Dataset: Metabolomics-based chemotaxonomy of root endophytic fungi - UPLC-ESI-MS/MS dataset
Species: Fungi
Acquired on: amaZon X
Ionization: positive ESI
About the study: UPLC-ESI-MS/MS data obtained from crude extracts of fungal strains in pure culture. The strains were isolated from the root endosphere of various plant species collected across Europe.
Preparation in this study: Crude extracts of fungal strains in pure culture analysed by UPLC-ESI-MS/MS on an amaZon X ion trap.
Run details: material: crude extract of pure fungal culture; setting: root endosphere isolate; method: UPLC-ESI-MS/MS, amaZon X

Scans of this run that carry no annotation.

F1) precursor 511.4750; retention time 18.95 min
    325.1470 <21%>
    361.1905 <31%>
    407.3405 <22%>
    425.2442 <26%>
    430.2532 <25%>
    453.2793 <57%>
    463.9817 <24%>
    465.6865 <35%>
    466.0872 <22%>
    467.1493 <100%>
    468.1128 <27%>
    471.0523 <40%>
    472.0831 <21%>
    475.2684 <21%>
    486.1997 <33%>
    487.0831 <20%>
    488.1433 <24%>
    488.5814 <25%>
    489.4858 <32%>
    490.7193 <49%>
    491.7246 <23%>
    493.0601 <25%>
    493.3170 <22%>
    494.1654 <21%>
    497.4796 <22%>
    501.1028 <36%>
    507.1688 <33%>
    509.0320 <34%>

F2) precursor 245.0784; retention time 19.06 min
    120.0638 <100%>
    144.0532 <4%>
    147.0219 <11%>
    172.9847 <4%>
    186.1608 <21%>
    199.1425 <5%>
    215.0572 <5%>
    216.0581 <4%>
    216.9535 <31%>
    217.1019 <17%>
    233.7718 <9%>

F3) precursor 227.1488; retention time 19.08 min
    151.0217 <5%>
    164.9608 <7%>
    166.0216 <5%>
    182.0099 <6%>
    183.0562 <100%>
    186.8437 <14%>
    207.0040 <8%>
    209.0916 <19%>

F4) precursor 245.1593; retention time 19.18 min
    107.1162 <4%>
    120.0966 <100%>
    131.0017 <5%>
    133.1712 <6%>
    161.0530 <6%>
    173.0415 <6%>
    186.2210 <34%>
    188.9740 <18%>
    195.8965 <8%>
    201.0570 <12%>
    201.8967 <5%>
    203.9175 <6%>
    215.0846 <11%>
    216.0218 <7%>
    217.0822 <40%>
    225.0497 <5%>
    226.1445 <7%>
    228.1055 <8%>

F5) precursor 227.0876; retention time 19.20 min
    124.9600 <5%>
    141.1177 <9%>
    181.1901 <5%>
    183.0292 <100%>
    186.9296 <32%>
    200.8639 <6%>
    201.8403 <4%>
    207.1241 <6%>
    209.0129 <12%>

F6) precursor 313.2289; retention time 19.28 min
    106.9904 <25%>
    109.0236 <41%>
    137.0751 <85%>
    139.1768 <28%>
    156.9593 <49%>
    163.1631 <39%>
    165.1153 <67%>
    201.9904 <27%>
    202.9907 <26%>
    204.9906 <49%>
    214.0219 <53%>
    217.0860 <29%>
    219.2433 <62%>
    220.0691 <28%>
    237.1931 <47%>
    239.1713 <31%>
    245.0221 <24%>
    247.2717 <23%>
    257.2234 <86%>
    267.9902 <20%>
    268.8701 <22%>
    272.7390 <33%>
    285.2166 <23%>
    285.7415 <31%>
    290.8342 <38%>
    292.8116 <100%>
    293.7103 <42%>
    306.3709 <23%>

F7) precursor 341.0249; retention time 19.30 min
    107.0432 <43%>
    114.9616 <20%>
    116.9881 <22%>
    126.1141 <38%>
    140.0842 <43%>
    145.1484 <19%>
    188.0843 <28%>
    201.1779 <43%>
    222.8657 <21%>
    229.1350 <30%>
    246.9592 <36%>
    255.1156 <22%>
    265.2198 <24%>
    271.3042 <36%>
    276.8960 <40%>
    282.0231 <38%>
    283.1667 <48%>
    285.2161 <100%>
    293.8451 <40%>
    294.7999 <84%>
    296.7930 <17%>
    298.9294 <42%>
    320.8658 <19%>
    321.1691 <46%>
    321.8821 <15%>
    322.1334 <21%>
    323.2095 <32%>
    328.9308 <42%>

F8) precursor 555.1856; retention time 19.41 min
    289.8954 <12%>
    432.9281 <9%>
    446.0849 <44%>
    473.8091 <30%>
    483.2404 <100%>
    497.8972 <76%>
    509.1156 <30%>
    512.5530 <55%>
    524.3656 <21%>
    524.7318 <43%>
    536.6777 <15%>
    537.1770 <15%>
    539.4902 <29%>
    539.7781 <33%>
    541.3010 <14%>
    543.6671 <4%>
    546.2411 <49%>
    551.5842 <27%>

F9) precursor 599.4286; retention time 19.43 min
    487.9591 <27%>
    521.6886 <73%>
    525.5220 <68%>
    530.0217 <62%>
    537.3029 <27%>
    559.4926 <100%>
    567.8969 <71%>
    573.1158 <90%>
    575.6469 <98%>
    579.4280 <29%>
    581.4899 <16%>
    585.5861 <13%>
    586.3029 <19%>
    597.4899 <10%>
